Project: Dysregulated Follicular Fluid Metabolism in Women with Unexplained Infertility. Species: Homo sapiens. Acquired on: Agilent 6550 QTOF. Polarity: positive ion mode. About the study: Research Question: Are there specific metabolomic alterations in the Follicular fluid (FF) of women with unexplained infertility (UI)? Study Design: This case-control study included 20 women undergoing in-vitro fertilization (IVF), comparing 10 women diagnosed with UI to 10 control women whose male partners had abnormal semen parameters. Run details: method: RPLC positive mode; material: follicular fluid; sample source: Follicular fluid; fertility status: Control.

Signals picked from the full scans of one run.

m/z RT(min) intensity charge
524.3675 9.64 1.1e7 1
546.3483 9.64 8.4e5 1
506.3541 9.64 1.3e5 1
341.3002 9.64 3.8e4 1
540.4199 9.71 2.4e5 1
381.2927 9.71 4.6e4 1
543.3361 9.71 3.0e4 2
268.2955 9.71 2.7e4 1
311.3039 9.71 2.0e4 -
550.3788 9.77 1.5e5 1
562.3194 9.77 2.3e4 1
436.3387 9.81 3.0e4 -
510.3848 9.86 1.0e5 1
391.2786 9.86 4.3e4 1
413.2607 9.86 4.0e4 1
487.2726 9.86 2.7e4 1
576.3241 9.86 2.7e4 1
531.2664 9.86 1.9e4 1
463.3700 9.86 1.8e4 -
468.4348 9.91 1.4e5 1
538.3801 9.91 4.8e4 1
491.3644 9.91 3.0e4 1
428.4027 9.91 2.3e4 1
637.2989 9.99 5.2e6 1
659.2801 9.99 3.3e5 1
581.2360 9.99 2.7e5 1
654.3246 9.99 2.6e5 1
668.3401 9.99 1.6e5 1
469.3830 9.99 3.0e4 1
447.3405 9.99 2.3e4 1
975.4488 9.99 2.3e4 2
972.4688 9.99 2.2e4 2
536.4013 9.99 1.8e4 -
312.3210 9.99 1.7e4 1
697.3350 9.99 1.7e4 -
682.3562 10.02 3.9e6 1
974.6297 10.02 3.5e5 1
568.4515 10.02 2.4e5 1
621.3027 10.02 1.0e5 1
561.4049 10.02 3.6e4 1
338.3376 10.07 2.0e6 1
321.3107 10.07 1.1e5 1
696.3647 10.07 4.7e4 1
675.6671 10.07 4.1e4 1
360.3178 10.07 3.2e4 1
303.2999 10.07 3.0e4 1
383.3255 10.07 2.6e4 1
563.4212 10.12 1.1e5 -
517.3799 10.12 2.8e4 -
449.3558 10.12 2.8e4 1
465.3825 10.12 2.6e4 1
415.3506 10.12 2.5e4 1
501.3867 10.12 2.2e4 1
451.3709 10.12 2.0e4 1
431.3451 10.12 1.7e4 1
521.4137 10.16 1.0e5 1
552.3954 10.16 6.2e4 1
519.3964 10.16 5.6e4 -
503.4023 10.16 5.3e4 1
586.4957 10.16 5.1e4 1
666.3618 10.16 4.4e4 1
433.3610 10.16 3.7e4 1
543.3940 10.16 3.1e4 1
477.3871 10.16 2.7e4 1
584.4799 10.16 2.5e4 1
606.3086 10.16 2.4e4 1
383.3939 10.16 2.4e4 1
421.3607 10.16 2.2e4 1
475.3707 10.16 2.2e4 1
251.1964 10.16 1.9e4 -
539.2485 10.16 1.7e4 -
456.4355 10.21 3.3e5 1
566.4704 10.21 1.1e5 1
615.4518 10.21 1.0e5 1
540.4484 10.21 3.2e4 -
368.2285 10.21 3.1e4 1
419.3445 10.21 2.4e4 1
367.2213 10.21 2.1e4 -
353.3360 10.21 1.8e4 -
447.3746 10.21 1.7e4 1
638.5277 10.26 1.6e5 1
299.1347 10.26 9.2e4 1
585.2630 10.26 8.5e4 1
505.4182 10.26 7.9e4 1
405.3667 10.26 7.8e4 1
593.4712 10.26 7.3e4 -
591.4531 10.26 6.9e4 -
364.0510 10.26 6.8e4 1
286.1396 10.26 5.4e4 1
398.4297 10.26 5.0e4 1
523.4304 10.26 4.8e4 -
435.3743 10.26 4.6e4 1
542.4692 10.26 3.9e4 -
636.5102 10.26 3.8e4 -
592.4766 10.26 3.7e4 -
545.4098 10.26 3.5e4 -
403.3508 10.26 3.1e4 1
656.5369 10.26 2.9e4 1
589.4367 10.26 2.8e4 -
547.4275 10.26 2.7e4 -
464.3702 10.26 2.6e4 -
633.4561 10.26 2.5e4 1
654.5235 10.26 2.5e4 1
538.4193 10.26 2.4e4 -
419.3099 10.26 2.1e4 -
582.4656 10.26 1.9e4 1
529.4173 10.26 1.9e4 1
613.4350 10.26 1.8e4 1
751.6086 10.26 1.6e4 1
640.5445 10.31 7.1e5 1
617.4687 10.31 4.9e5 1
577.4763 10.31 4.8e5 1
279.2280 10.31 2.5e5 1
595.4868 10.31 1.4e5 -
568.4836 10.31 1.1e5 1
460.2632 10.31 1.0e5 1
368.4195 10.31 6.8e4 1
435.3413 10.31 6.3e4 -
391.3515 10.31 5.4e4 1
614.5266 10.31 4.9e4 1
415.2057 10.31 4.9e4 1
626.5266 10.31 4.2e4 1
297.2372 10.31 4.1e4 1
366.3676 10.31 3.7e4 1
417.3661 10.31 3.3e4 1
549.4444 10.31 2.4e4 -
277.2118 10.31 2.3e4 -
610.4956 10.31 2.2e4 1
484.4668 10.35 1.4e6 1
281.2433 10.35 1.2e5 1
263.2328 10.35 6.0e4 1
612.5116 10.35 5.8e4 1
475.2905 10.35 3.4e4 1
594.4910 10.35 3.4e4 -
245.2223 10.35 3.4e4 -
274.2698 10.35 3.0e4 1
253.2484 10.35 2.8e4 1
531.4332 10.35 2.7e4 1
119.0835 10.35 2.4e4 -
317.2616 10.35 2.3e4 -
384.0766 10.35 2.2e4 1
423.4606 10.35 2.2e4 1
539.4307 10.35 1.7e4 -
105.0682 10.35 1.6e4 -
642.5598 10.40 6.8e5 1
619.4845 10.40 5.6e5 -
559.4652 10.40 2.0e5 1
575.4597 10.40 1.7e5 1
557.4493 10.40 1.0e5 1
621.5145 10.40 8.2e4 -
573.4428 10.40 5.8e4 1
597.4407 10.40 5.4e4 1
628.5414 10.40 4.0e4 1
299.2534 10.40 3.0e4 -
551.4595 10.40 2.7e4 -
369.3455 10.40 2.4e4 1
419.3806 10.40 2.1e4 1
426.4603 10.40 1.9e4 1
498.4799 10.40 1.6e4 -
533.4492 10.45 6.2e4 1
647.5041 10.45 3.9e4 1
385.3404 10.45 2.5e4 1
570.4999 10.45 2.1e4 -
616.5399 10.45 2.1e4 -
538.4743 10.45 1.8e4 -
622.5325 10.50 2.0e5 1
599.4566 10.50 6.4e4 1
551.3208 10.50 3.7e4 1
596.3787 10.50 3.5e4 1
590.4462 10.50 2.2e4 -
512.4986 10.55 7.2e6 1
673.5197 10.55 1.1e5 1
561.4799 10.55 1.1e5 1
609.2731 10.55 1.0e5 1
624.5463 10.55 8.9e4 1
598.5322 10.55 5.7e4 1
556.5143 10.55 3.8e4 -
824.3559 10.55 3.6e4 1
670.4622 10.55 3.2e4 1
862.6135 10.55 3.2e4 1
884.5955 10.55 2.9e4 1
601.4713 10.55 2.7e4 1
682.5537 10.55 1.8e4 1
430.3732 10.60 5.5e4 -
538.5119 10.60 3.9e4 1
431.3803 10.60 3.9e4 1
531.4015 10.60 3.8e4 1
520.5011 10.60 2.8e4 1
544.4539 10.60 2.3e4 1
661.5189 10.60 2.0e4 1
543.4705 10.60 2.0e4 -
526.5110 10.60 1.9e4 1
517.4528 10.60 1.7e4 -
699.5260 10.60 1.7e4 -
675.5366 10.65 9.7e5 1
697.5165 10.65 6.2e4 -
592.4616 10.65 5.6e4 -
429.3667 10.65 5.1e4 -
568.4219 10.65 3.5e4 1
566.4476 10.65 2.7e4 -
